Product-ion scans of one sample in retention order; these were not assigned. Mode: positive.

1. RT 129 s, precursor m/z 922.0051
strong (>30%): 565.9627 922.0085
medium (5-30%): 223.9339 341.9284 453.9624 545.9475 677.9812 698.9680 769.9153 789.9855

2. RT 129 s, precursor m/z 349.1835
strong (>30%): 349.1822
medium (5-30%): 73.0470 109.1018 161.0990 256.9023 257.1872 311.0766
weak (<5%): 315.1785 333.2060

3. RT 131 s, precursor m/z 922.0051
strong (>30%): 922.0111
medium (5-30%): 720.6846 827.9852
weak (<5%): 677.9955 790.9319 868.2399

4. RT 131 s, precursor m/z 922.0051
strong (>30%): 789.9780 922.0046
medium (5-30%): 93.0149 229.9196 453.9471 543.9575 545.9642 565.9670 675.9692 677.9766

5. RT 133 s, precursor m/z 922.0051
strong (>30%): 341.9332 677.9666 789.9929 922.0082
medium (5-30%): 65.0188 439.9959 525.9419 543.9684 678.9766 790.9886

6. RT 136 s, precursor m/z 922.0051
strong (>30%): 922.0071
medium (5-30%): 565.9526 652.2211 677.9678 904.9539
weak (<5%): 566.4249 656.9658 790.0233

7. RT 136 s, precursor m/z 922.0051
strong (>30%): 789.9946 922.0062
medium (5-30%): 141.0213 175.9873 248.9129 267.9946 545.9579 584.9531 616.2678 677.9680

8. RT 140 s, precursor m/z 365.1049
strong (>30%): 248.8053 252.9004 347.1256 348.8637

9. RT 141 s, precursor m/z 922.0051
strong (>30%): 922.0089
medium (5-30%): 52.0183
weak (<5%): 789.9985

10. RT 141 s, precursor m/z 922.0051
strong (>30%): 73.0085 454.9274 677.9761 789.9869 922.0119
medium (5-30%): 453.9462 545.9603 604.5531 679.0199 791.0069

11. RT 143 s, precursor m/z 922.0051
strong (>30%): 922.0049
medium (5-30%): 227.9255 230.9220 565.9576 790.0002
weak (<5%): 720.6757

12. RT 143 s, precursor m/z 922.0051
strong (>30%): 677.9750 789.9912 922.0026
medium (5-30%): 238.9538 270.9170 300.9758 321.9234 433.9452 565.9632 791.9836

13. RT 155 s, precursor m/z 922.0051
strong (>30%): 922.0082
medium (5-30%): 387.1547 789.1890
weak (<5%): 321.9477

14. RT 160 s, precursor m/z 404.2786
strong (>30%): 147.0625 291.1470 313.2101 386.2672 404.2777
medium (5-30%): 386.3685

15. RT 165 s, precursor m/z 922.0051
strong (>30%): 922.0064
medium (5-30%): 150.9309 229.9183 416.9325 490.7619 545.9564 565.9584 566.9629 677.9799 789.9839

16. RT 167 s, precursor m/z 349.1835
strong (>30%): 349.1828
medium (5-30%): 173.1328 200.1564 244.8817 270.8722 285.1884 287.1641 287.1996 330.8489 333.2076

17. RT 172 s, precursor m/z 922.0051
strong (>30%): 789.9835 922.0048
medium (5-30%): 212.9141 228.9080 293.9386 299.9230 545.9604 677.9696 700.3173 790.9986

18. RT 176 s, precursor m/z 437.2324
strong (>30%): 133.0860 437.2326
medium (5-30%): 306.1744 377.1057 392.8230 421.1195 428.6710

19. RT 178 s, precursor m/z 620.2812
strong (>30%): 620.2805
medium (5-30%): 605.3400
weak (<5%): 221.1356 487.0780 553.2626 561.3024

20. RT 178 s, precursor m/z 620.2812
strong (>30%): 620.2798
medium (5-30%): 89.0569 133.0842 146.1031 271.1125 499.2091 602.2661 603.2824
weak (<5%): 351.9582 393.9736

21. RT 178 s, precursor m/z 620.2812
strong (>30%): 89.0621 103.0397 136.0500 168.9689 271.1118 287.1226 475.9904 482.2647
medium (5-30%): 272.1204 603.2727

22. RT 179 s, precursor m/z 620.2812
strong (>30%): 620.2816
medium (5-30%): 175.0965 353.2137 605.3246
weak (<5%): 207.1188 441.8326 455.2544 541.1022 547.2546 574.1343

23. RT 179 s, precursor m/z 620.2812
strong (>30%): 620.2793
medium (5-30%): 59.0500 103.0369 118.0402 134.0872 155.0098 271.1140 417.1165 444.1756 523.8703

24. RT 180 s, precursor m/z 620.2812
strong (>30%): 620.2822
medium (5-30%): 541.2482
weak (<5%): 103.0397 265.1628 279.1451 605.3432

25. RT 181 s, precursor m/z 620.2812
strong (>30%): 620.2808
medium (5-30%): 587.3253
weak (<5%): 235.1120 468.8455 558.0382

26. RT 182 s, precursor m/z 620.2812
strong (>30%): 59.0139 89.0588 89.9903 103.0377 127.9898 227.9124 267.9406 270.9801 307.0233 393.9678

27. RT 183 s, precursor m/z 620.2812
strong (>30%): 620.2802
medium (5-30%): 81.0302 87.0434 89.0559 148.0647 271.1166 312.9557 329.9495 477.9852 602.2828

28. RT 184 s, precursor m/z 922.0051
strong (>30%): 922.0092
weak (<5%): 879.8325 880.3519

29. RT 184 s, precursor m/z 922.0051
strong (>30%): 194.9487 237.9718 340.9229 495.9591 565.9545 789.9907 922.0023
medium (5-30%): 454.9247 610.6300 677.9656

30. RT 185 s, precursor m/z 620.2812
strong (>30%): 133.0847 620.2834
medium (5-30%): 126.0630 175.0945 415.2438 443.2859 487.0709
weak (<5%): 223.1401 279.1473 543.1980

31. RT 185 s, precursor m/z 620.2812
strong (>30%): 59.0504 89.0589 118.9719 191.0891 487.0779 602.2660 620.2773
medium (5-30%): 103.0371 419.1642 466.5669

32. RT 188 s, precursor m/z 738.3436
strong (>30%): 738.3425
medium (5-30%): 626.7218
weak (<5%): 695.6932 723.4302

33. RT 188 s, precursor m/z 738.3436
strong (>30%): 738.3428
medium (5-30%): 472.2016 722.8040
weak (<5%): 553.1324 563.7843 720.3396 721.3321

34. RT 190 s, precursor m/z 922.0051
strong (>30%): 922.0032
medium (5-30%): 86.0962 216.9539 341.9326 477.7837 683.0616 789.9855 791.9878 793.5818
weak (<5%): 905.5148

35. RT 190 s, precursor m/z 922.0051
strong (>30%): 538.9553 677.9697 678.9706 922.0002
medium (5-30%): 229.9230 328.9694 433.9357 523.9578 545.9470 789.9889

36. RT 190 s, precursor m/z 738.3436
strong (>30%): 738.3426
medium (5-30%): 133.0862 160.0477 622.2896
weak (<5%): 89.0582 271.1192 602.2744 685.6974 692.3284 720.3519

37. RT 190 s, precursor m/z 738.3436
strong (>30%): 109.0264 271.1110 272.1197 721.3362 738.3442
medium (5-30%): 59.0503 272.0862 386.1698 602.2753 720.3257

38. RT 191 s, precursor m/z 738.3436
strong (>30%): 738.3455
medium (5-30%): 671.4023
weak (<5%): 585.2074 656.3986 696.2023

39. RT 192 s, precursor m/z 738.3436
strong (>30%): 738.3420
medium (5-30%): 720.3326 721.3343
weak (<5%): 173.0587 216.0736 351.1382 491.1512 530.2134 674.3322 692.3478

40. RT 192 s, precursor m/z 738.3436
strong (>30%): 271.1139 720.3248 738.3417
medium (5-30%): 183.1158 184.0726 269.1023 272.1193 473.2090 538.2529 692.3304

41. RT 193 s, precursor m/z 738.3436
strong (>30%): 738.3439
medium (5-30%): 271.1086 599.9350
weak (<5%): 268.1806 599.0722 652.5137

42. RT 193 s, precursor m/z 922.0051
strong (>30%): 922.0091
medium (5-30%): 372.8916
weak (<5%): 657.9838

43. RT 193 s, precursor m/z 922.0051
strong (>30%): 922.0124
medium (5-30%): 247.0019 348.9710 433.9453 482.9913 702.6360 789.9850
weak (<5%): 629.7255

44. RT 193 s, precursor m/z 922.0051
strong (>30%): 922.0096
medium (5-30%): 175.9878 248.9169 250.9152 339.9366 431.9469 576.9730 657.9681 677.9749 789.9883

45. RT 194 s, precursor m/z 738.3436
strong (>30%): 738.3421
medium (5-30%): 672.9827 722.3278

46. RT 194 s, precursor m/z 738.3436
strong (>30%): 738.3447
medium (5-30%): 271.1161 480.2311 720.3364 721.3307
weak (<5%): 317.1432 464.2444 675.3335 692.3478 724.3112

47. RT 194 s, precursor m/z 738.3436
strong (>30%): 271.1133 392.1771
medium (5-30%): 272.1150 491.0690 496.2016 569.3134 646.3445 702.3236 706.2791 738.3401

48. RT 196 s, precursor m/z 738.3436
strong (>30%): 738.3438
medium (5-30%): 692.3297 721.3297 733.4277
weak (<5%): 133.0845 506.2471

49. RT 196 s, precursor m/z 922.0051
strong (>30%): 922.0067
medium (5-30%): 789.9835
weak (<5%): 799.2112 887.5247

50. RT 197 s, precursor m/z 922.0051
strong (>30%): 342.9447 789.9835 922.0015
medium (5-30%): 125.0005 473.9610 556.2349 565.9489 677.9730 678.0088 678.9707

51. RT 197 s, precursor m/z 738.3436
strong (>30%): 738.3421
medium (5-30%): 177.1088 644.1262 658.3645

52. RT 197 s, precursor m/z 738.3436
strong (>30%): 738.3431
medium (5-30%): 234.9831 359.2194 562.2344 642.3631 720.3307
weak (<5%): 133.0871 145.0727 505.2052

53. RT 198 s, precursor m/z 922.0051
strong (>30%): 677.9685 922.0032
medium (5-30%): 59.0598 248.9136 321.9258 362.9214 382.0896 389.9441 789.9835 790.9813

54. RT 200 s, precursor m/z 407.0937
strong (>30%): 257.1526 407.0936
medium (5-30%): 297.9816 366.1287 373.0998
weak (<5%): 250.8502

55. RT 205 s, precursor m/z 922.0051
strong (>30%): 922.0067
medium (5-30%): 320.9077 321.9275 347.9816 788.0322 790.9809
weak (<5%): 229.9182 374.1383 568.0402 679.7966

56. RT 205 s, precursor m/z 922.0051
strong (>30%): 922.0073
medium (5-30%): 175.9877 236.9618 250.9119 383.9407 455.0361 677.9727 728.2653 789.9802 790.9896

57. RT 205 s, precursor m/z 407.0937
strong (>30%): 407.0933
medium (5-30%): 133.0640 296.9518 324.1544 336.7236 348.1577 369.1407
weak (<5%): 225.1603 314.8661 319.2533

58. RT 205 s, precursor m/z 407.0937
strong (>30%): 62.9811 103.0128 171.0619
medium (5-30%): 223.1092
weak (<5%): 171.0896

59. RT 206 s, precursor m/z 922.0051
strong (>30%): 922.0079
medium (5-30%): 149.9462 782.7837 906.4530 909.2560
weak (<5%): 664.0518

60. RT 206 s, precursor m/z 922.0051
strong (>30%): 236.9584 270.9387 461.9951 565.9584 789.9911 922.0004
medium (5-30%): 175.9868 525.9479 677.9762 790.9824

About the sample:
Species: Tolypocladium inflatum
MS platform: 6545 Q-TOF LC/MS
Preparation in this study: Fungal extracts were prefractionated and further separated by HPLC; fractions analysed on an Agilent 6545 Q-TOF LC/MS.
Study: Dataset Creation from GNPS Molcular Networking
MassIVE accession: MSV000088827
